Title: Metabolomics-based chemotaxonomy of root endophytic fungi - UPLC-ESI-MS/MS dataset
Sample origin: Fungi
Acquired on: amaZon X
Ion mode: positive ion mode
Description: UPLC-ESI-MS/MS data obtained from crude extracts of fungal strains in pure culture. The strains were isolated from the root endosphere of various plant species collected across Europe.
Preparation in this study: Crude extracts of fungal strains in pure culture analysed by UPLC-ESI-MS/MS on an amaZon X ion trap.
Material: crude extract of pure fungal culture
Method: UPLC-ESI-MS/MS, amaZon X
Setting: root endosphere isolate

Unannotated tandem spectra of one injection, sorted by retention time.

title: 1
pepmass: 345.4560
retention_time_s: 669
# mz  I
328.190  259
327.186  990
314.168  117
313.169  598
309.197  88
296.181  225
295.189  1000
285.237  70
278.188  54
277.157  178
271.146  55
267.176  109
253.105  103
239.118  44
237.118  97
235.108  185
225.136  57
211.139  51
205.128  74
203.094  123
201.088  59
191.179  213
189.139  159
187.120  126
171.130  47
159.113  45
149.144  67
147.041  68

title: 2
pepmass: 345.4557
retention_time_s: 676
# mz  I
328.198  304
327.198  1000
314.178  113
313.184  633
309.177  73
299.180  50
296.152  256
295.162  965
289.227  56
285.246  58
278.207  50
277.148  142
267.187  162
257.214  52
253.195  73
239.104  72
237.113  78
235.087  161
225.158  97
203.130  125
201.175  112
191.173  197
189.148  142
187.086  73
161.175  45
149.147  51
147.099  42
109.133  57

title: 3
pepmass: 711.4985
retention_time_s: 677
# mz  I
709.302  314
695.516  32
695.197  36
694.345  99
693.336  63
693.143  60
692.158  53
691.368  38
676.236  31
671.038  47
590.433  54
589.358  291
588.283  43
587.342  78
433.305  38
368.202  195
367.171  1000

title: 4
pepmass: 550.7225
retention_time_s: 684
# mz  I
541.868  102
540.686  167
534.199  184
533.273  305
532.919  117
532.198  154
531.743  107
531.175  238
530.439  138
505.239  98
466.261  142
465.358  145
448.271  154
439.299  159
438.150  111
423.252  161
394.116  117
393.221  240
379.250  101
342.998  102
321.238  192
297.104  101
295.044  274
294.080  173
238.111  211
236.033  1000
222.070  124
167.061  176

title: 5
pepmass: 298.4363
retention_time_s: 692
# mz  I
296.178  330
283.147  277
281.168  696
280.185  490
279.288  381
279.083  1000
277.710  297
268.243  243
263.234  428
262.240  525
261.238  236
255.233  616
250.189  235
243.118  195
237.236  898
235.116  292
233.178  336
226.147  249
223.209  475
221.116  203
215.022  197
214.272  198
212.084  215
211.022  504
209.117  240
179.178  730
158.053  298
123.147  191

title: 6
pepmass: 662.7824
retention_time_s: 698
# mz  I
551.220  54
550.255  249
549.224  1000
467.207  31
450.232  65
449.210  331
354.144  91
337.158  206
336.137  851
236.112  31
218.064  62

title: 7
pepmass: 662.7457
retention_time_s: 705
# mz  I
645.275  86
645.029  51
644.230  85
643.160  191
627.256  52
626.235  86
618.325  56
611.163  49
607.283  120
551.280  239
550.212  179
549.245  802
544.352  127
543.390  384
536.222  63
521.378  111
496.202  89
495.310  92
481.228  151
451.229  57
450.159  48
449.169  406
354.208  61
337.165  99
336.143  1000
315.237  49
235.987  48
218.145  134

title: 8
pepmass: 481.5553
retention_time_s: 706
# mz  I
465.329  142
464.363  34
463.311  40
369.138  34
357.120  51
356.188  214
355.170  1000
283.121  225
240.191  38

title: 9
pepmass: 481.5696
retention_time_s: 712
# mz  I
466.432  42
465.308  338
464.933  36
464.276  68
463.230  123
462.302  50
445.143  32
421.238  50
383.199  115
372.238  43
367.158  37
356.188  246
355.188  1000
283.115  223

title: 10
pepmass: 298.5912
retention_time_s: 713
# mz  I
281.220  269
280.203  1000
279.212  220
278.178  57
271.160  265
268.053  137
256.240  66
254.147  141
241.088  56
238.960  317
234.085  135
228.991  558
226.178  130
223.897  479
215.027  104
212.958  78
209.180  176
208.803  82
198.928  181
186.835  160
186.209  247
184.053  240
158.084  162
151.053  240
118.959  95

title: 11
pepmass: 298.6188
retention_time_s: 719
# mz  I
294.928  94
280.179  78
279.985  143
279.222  1000
268.331  400
256.305  446
254.084  209
253.209  185
241.865  122
241.302  54
240.302  61
236.178  94
215.084  239
214.084  288
209.205  287
200.959  172
200.129  221
186.240  110
182.187  152
173.113  54
170.179  90
147.927  53
144.115  141
130.053  220
119.959  354
119.053  76

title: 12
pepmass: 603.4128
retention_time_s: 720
# mz  I
601.357  253
587.189  307
586.220  199
585.239  1000
584.366  368
584.127  529
583.548  207
583.241  288
567.139  420
557.090  148
543.186  152
541.280  156
523.427  292
485.168  320
484.282  163
483.345  942
474.049  149
411.293  155
401.053  150
387.150  236
375.057  152
345.175  149
313.167  187
305.170  158
296.950  151
295.255  170
275.017  161
203.087  183

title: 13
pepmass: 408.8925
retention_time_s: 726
# mz  I
392.353  133
391.251  487
321.143  146
307.172  158
269.160  182
267.138  295
266.098  212
265.138  532
251.135  271
249.181  218
247.153  132
239.154  199
237.105  125
225.110  119
223.084  169
221.183  120
213.100  391
211.123  184
209.121  181
199.116  128
197.104  138
195.120  222
174.146  149
173.089  1000
171.060  290
155.055  120
145.119  153
123.127  126

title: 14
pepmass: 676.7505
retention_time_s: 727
# mz  I
565.261  39
564.231  314
563.244  1000
550.250  106
549.251  576
464.184  30
463.233  268
449.213  191
368.161  34
354.196  130
351.171  71
350.151  514
338.212  33
337.182  185
336.135  925
236.064  36
232.083  148
218.104  158

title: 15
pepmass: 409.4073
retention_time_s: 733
# mz  I
392.250  146
391.266  1000
390.228  224
381.290  433
380.279  131
363.213  253
351.285  180
350.234  130
321.177  134
311.070  232
285.068  256
283.184  193
282.170  191
281.154  372
279.227  129
269.164  143
268.137  157
267.180  437
265.113  229
263.164  128
251.152  133
243.071  151
239.077  122
212.985  130
211.148  182
199.099  151
173.085  568
171.019  119

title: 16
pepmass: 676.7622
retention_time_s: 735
# mz  I
659.475  147
659.111  167
658.238  105
657.200  410
649.437  73
630.374  161
612.194  85
564.125  80
563.237  1000
557.327  122
550.208  186
549.291  608
535.296  75
481.184  340
477.317  81
464.244  70
463.286  282
449.281  327
420.215  102
387.154  76
368.170  120
351.186  81
350.165  784
337.160  203
336.132  874
297.222  109
232.082  86
218.093  164

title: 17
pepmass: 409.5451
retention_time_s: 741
# mz  I
392.243  54
391.242  173
339.147  32
321.193  55
307.159  34
285.119  54
283.136  33
281.187  46
270.154  193
269.150  1000
267.132  72
265.118  60
254.112  34
253.123  50
252.130  34
251.143  118
245.101  54
239.115  34
237.130  32
227.079  48
225.161  54
213.123  41
212.156  97
211.133  630
199.137  103
175.111  50
173.121  31
123.135  61

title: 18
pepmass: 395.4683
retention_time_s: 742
# mz  I
387.023  115
378.274  129
377.307  1000
376.306  266
367.363  182
353.160  225
348.256  397
335.104  139
325.191  606
324.172  200
317.178  137
311.180  483
308.209  115
307.195  151
305.240  133
293.108  115
288.116  122
283.108  170
269.171  122
267.334  111
255.150  151
251.194  213
238.058  122
237.096  255
229.178  167
226.928  138
197.053  127
127.959  114

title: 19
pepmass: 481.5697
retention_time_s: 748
# mz  I
463.139  31
453.332  172
357.165  40
356.211  241
355.206  1000

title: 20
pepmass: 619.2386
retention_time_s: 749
# mz  I
617.399  135
603.174  69
602.169  245
601.190  1000
600.233  60
599.174  144
501.204  59
499.325  109
486.176  39
485.167  150
437.170  38
369.169  47
345.181  31
343.215  31
329.091  47
285.160  33
203.173  31

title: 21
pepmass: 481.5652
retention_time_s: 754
# mz  I
465.274  122
464.143  52
463.192  60
462.289  39
453.344  53
453.142  30
449.276  37
422.196  36
421.277  77
356.179  178
355.188  1000
283.066  36

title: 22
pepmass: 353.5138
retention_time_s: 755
# mz  I
336.368  116
336.179  61
335.201  118
335.061  334
334.288  95
334.057  1000
332.899  66
317.085  427
312.055  167
304.334  71
297.241  292
295.161  460
291.991  198
261.115  202
256.773  90
255.147  197
225.990  282
205.115  86
199.083  63
194.991  193
191.927  83
179.052  56
151.177  58
146.084  110
133.083  52
125.016  143
116.039  302

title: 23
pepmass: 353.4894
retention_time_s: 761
# mz  I
344.960  244
337.359  341
337.091  284
336.146  253
335.163  259
334.161  1000
333.366  244
321.178  210
320.241  259
312.993  191
262.272  377
258.992  271
255.022  292
253.835  281
253.110  773
249.030  390
225.084  279
203.084  281
171.991  322
165.019  588
128.053  306

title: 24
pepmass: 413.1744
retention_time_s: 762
# mz  I
410.930  76
395.361  179
395.131  77
394.343  738
394.100  210
393.248  1000
384.364  80
383.308  78
377.137  94
375.222  72
353.174  63
336.711  85
323.148  132
313.286  95
301.117  74
287.041  134
285.116  72
271.123  262
270.028  65
269.167  135
267.136  145
255.123  55
249.178  104
241.058  65
232.932  63
228.116  57
227.147  107
212.057  62

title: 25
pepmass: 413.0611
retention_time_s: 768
# mz  I
395.309  189
394.389  456
393.288  1000
384.374  65
383.266  107
375.229  82
341.325  71
325.235  69
323.155  121
313.159  68
309.163  95
286.088  69
285.173  156
283.202  80
271.134  97
269.189  103
267.179  103
257.177  115
242.172  68
241.206  82
240.261  138
213.118  102
205.145  71
199.108  84
173.118  80
169.035  71
159.160  80
157.129  101

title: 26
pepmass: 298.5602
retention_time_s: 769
# mz  I
281.175  792
280.146  646
279.268  954
270.901  274
270.302  1000
267.022  721
256.223  406
253.111  825
248.053  312
239.147  241
235.211  450
217.836  314
203.089  305
201.178  296
155.078  662
149.170  513

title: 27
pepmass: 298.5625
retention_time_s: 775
# mz  I
295.178  371
286.054  312
280.178  629
279.285  847
279.124  1000
278.178  188
265.303  234
263.146  310
247.241  253
237.240  494
232.022  146
223.178  601
220.146  285
213.116  183
211.150  440
210.146  299
201.147  271
180.053  258
169.051  998
161.131  729
158.147  372
123.030  456
120.053  207

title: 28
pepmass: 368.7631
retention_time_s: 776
# mz  I
362.733  61
351.176  1000
349.187  124
345.742  66
344.685  57
333.211  112
327.067  51
324.239  379
323.175  321
313.230  87
307.083  160
301.366  65
285.147  46
283.276  46
281.105  58
269.022  47
267.133  64
263.116  68
255.064  62
251.178  135
243.221  47
241.047  84
231.148  50
215.101  111
201.176  167
189.085  87
176.990  153
159.108  71

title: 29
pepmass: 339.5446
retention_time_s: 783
# mz  I
322.270  159
321.267  1000
304.291  90
303.305  272
269.256  55
255.204  115
251.293  37
241.179  78
227.151  57
223.184  48
213.215  42
209.164  55
205.196  50
199.159  63
195.212  38
185.167  46
181.100  40
177.192  39
171.094  36
167.149  32
163.151  31
157.187  31
141.148  31

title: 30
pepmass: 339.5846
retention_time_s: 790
# mz  I
322.865  45
322.239  108
321.280  1000
304.174  47
303.944  46
303.272  480
297.212  70
296.211  58
293.086  63
269.047  89
256.867  76
255.144  56
249.167  56
241.038  135
239.996  43
237.107  100
233.171  81
227.174  103
219.199  96
213.167  59
206.178  58
200.212  105
199.176  59
185.128  82
177.178  76
171.115  78
155.102  256
137.113  55

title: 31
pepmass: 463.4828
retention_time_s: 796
# mz  I
461.448  44
447.159  48
446.199  126
445.498  63
445.231  175
444.242  56
439.095  41
435.300  39
425.313  52
421.120  61
420.164  51
419.249  51
418.256  70
417.367  53
408.249  42
405.202  54
387.165  50
375.132  55
374.088  36
356.187  203
355.176  1000
353.218  47
338.138  53
321.991  38
307.054  43
305.094  95
293.018  59
206.983  36

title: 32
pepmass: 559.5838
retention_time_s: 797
# mz  I
480.383  35
479.328  257
471.206  62
455.317  62
441.304  36
440.316  243
439.338  1000
239.047  55

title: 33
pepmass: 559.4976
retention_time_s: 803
# mz  I
551.209  36
542.173  40
541.227  51
515.150  44
480.398  50
479.348  244
471.334  37
455.319  52
440.341  265
439.331  1000
391.222  52

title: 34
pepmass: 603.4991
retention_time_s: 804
# mz  I
524.330  48
523.330  243
484.311  259
483.318  1000

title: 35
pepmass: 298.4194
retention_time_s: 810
# mz  I
296.157  295
283.147  1000
281.160  488
280.054  129
279.236  735
275.146  460
268.304  113
267.084  323
265.173  364
256.179  475
255.091  365
251.115  122
235.211  172
228.803  180
214.137  152
208.084  216
207.210  591
186.241  223
183.179  275
147.146  181
131.116  295
124.964  214
120.022  296
118.959  159
113.087  282
112.899  154
100.024  203

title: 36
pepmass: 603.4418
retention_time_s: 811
# mz  I
601.346  394
593.330  31
586.368  47
585.253  65
584.349  177
583.381  279
561.172  33
560.891  41
559.286  42
557.217  44
545.463  47
544.403  61
524.303  87
523.348  219
513.275  34
485.350  77
484.354  303
483.320  1000
439.348  35
405.228  50
365.148  37
332.193  34
331.109  52
321.058  33
265.129  40

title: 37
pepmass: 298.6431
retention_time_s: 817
# mz  I
285.116  592
279.111  116
268.272  792
267.042  73
264.177  411
263.115  380
256.989  192
256.116  493
251.021  560
250.084  417
241.178  678
187.053  295
185.240  500
171.053  374
163.051  243
159.209  422
151.147  674
141.053  817
109.084  1000

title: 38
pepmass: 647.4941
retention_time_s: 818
# mz  I
645.394  114
629.374  54
628.361  142
627.408  95
611.238  32
610.377  36
591.314  59
568.276  41
567.294  110
543.316  36
529.391  59
528.369  232
527.378  1000
442.289  45
441.232  83
385.177  42

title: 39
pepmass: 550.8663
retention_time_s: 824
# mz  I
533.598  35
533.307  34
532.455  130
300.260  202
296.360  34
295.332  184
294.234  1000
282.215  76

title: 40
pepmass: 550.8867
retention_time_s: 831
# mz  I
533.501  34
533.261  54
532.420  133
531.133  46
515.120  31
514.270  46
513.268  218
507.361  224
505.120  35
465.291  33
463.259  33
462.318  35
450.221  33
433.361  43
429.119  36
425.224  34
419.222  133
377.303  41
375.245  34
313.193  103
301.354  51
300.276  187
297.236  41
296.275  106
295.224  157
294.273  1000
283.108  37
282.254  112

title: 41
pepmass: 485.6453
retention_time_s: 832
# mz  I
482.741  267
469.330  402
466.741  345
464.741  242
462.866  281
451.241  375
442.712  515
439.147  403
415.277  451
413.202  824
408.379  643
405.366  380
403.147  403
395.272  582
391.209  958
390.366  530
384.303  296
375.804  822
339.897  542
338.959  356
319.216  588
305.189  528
256.180  296
255.199  1000
228.272  269
214.116  302
213.131  757
138.998  295

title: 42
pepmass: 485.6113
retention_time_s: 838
# mz  I
469.422  140
469.238  208
468.297  331
467.281  1000
466.335  307
445.287  144
443.222  191
442.317  171
440.704  214
440.319  419
439.254  267
411.250  173
394.400  172
367.226  144
345.279  169
330.280  212
329.228  147
316.302  283
315.204  160
311.100  204
304.347  296
272.085  180
256.309  162
255.118  280
242.128  229
228.954  341
222.990  142
218.165  144

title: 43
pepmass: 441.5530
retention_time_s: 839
# mz  I
425.219  292
424.298  762
423.299  1000
422.908  321
422.293  695
415.289  271
411.314  219
406.199  301
405.213  257
401.217  271
399.196  322
396.172  299
379.207  239
367.235  354
359.051  205
345.104  324
287.186  285
270.182  249
260.994  278
247.098  314
243.240  227
241.180  278
235.110  317
227.057  207
216.015  373
199.100  344
197.999  253
185.071  286

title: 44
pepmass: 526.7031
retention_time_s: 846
# mz  I
508.569  77
301.258  48
300.228  188
282.271  92
271.243  170
270.276  1000

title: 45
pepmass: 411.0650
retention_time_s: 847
# mz  I
394.188  65
393.238  423
392.260  77
391.350  87
355.144  64
354.230  161
353.252  667
351.265  101
340.172  156
339.188  370
325.157  123
311.166  99
297.139  82
286.137  303
285.166  1000
284.140  163
283.104  307
269.101  178
267.088  112
257.110  97
241.102  68
231.139  68
229.088  198
203.005  65
189.075  194
161.041  122
137.096  71
121.159  77

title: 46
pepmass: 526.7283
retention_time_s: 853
# mz  I
509.314  123
508.505  83
503.562  38
484.010  72
327.171  81
301.240  35
300.260  166
283.264  41
282.314  64
271.278  117
270.292  1000

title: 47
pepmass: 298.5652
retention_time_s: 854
# mz  I
296.017  186
283.241  481
282.083  271
280.204  214
278.145  277
268.241  907
242.928  1000
242.053  731
241.115  276
239.052  320
211.021  560
186.116  625
161.116  691
157.080  113
123.085  619
112.994  658

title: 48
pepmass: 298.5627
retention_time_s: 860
# mz  I
280.241  433
279.306  786
270.147  474
265.208  191
263.116  1000
253.053  463
251.116  130
239.179  257
236.990  129
233.115  113
201.022  584
199.178  103
175.022  212
173.990  147
142.180  143
141.923  47

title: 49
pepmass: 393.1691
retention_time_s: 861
# mz  I
375.360  63
373.247  45
335.108  38
309.223  48
289.178  40
282.154  37
281.168  166
280.729  44
280.116  67
279.804  45
279.124  129
278.956  469
269.131  45
268.160  124
267.156  37
265.152  32
261.769  38
260.195  76
249.100  40
247.078  43
225.165  38
194.940  39
177.060  40
167.042  258
150.029  146
149.006  1000
113.144  136
112.866  39

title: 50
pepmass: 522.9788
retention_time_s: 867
# mz  I
299.357  151
298.344  1000
271.322  185
270.302  752

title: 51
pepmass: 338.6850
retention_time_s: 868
# mz  I
322.324  222
321.289  827
304.250  121
303.264  1000
296.253  52
282.314  74
254.256  68
240.178  50
237.244  47
226.200  64
225.110  49
212.225  100
205.147  65
191.076  78
184.154  44
177.158  84
163.024  72
156.113  43
151.167  66
149.096  165
139.084  73
137.105  51
135.114  136
125.106  76
123.114  49
121.134  59
111.114  66
107.128  69
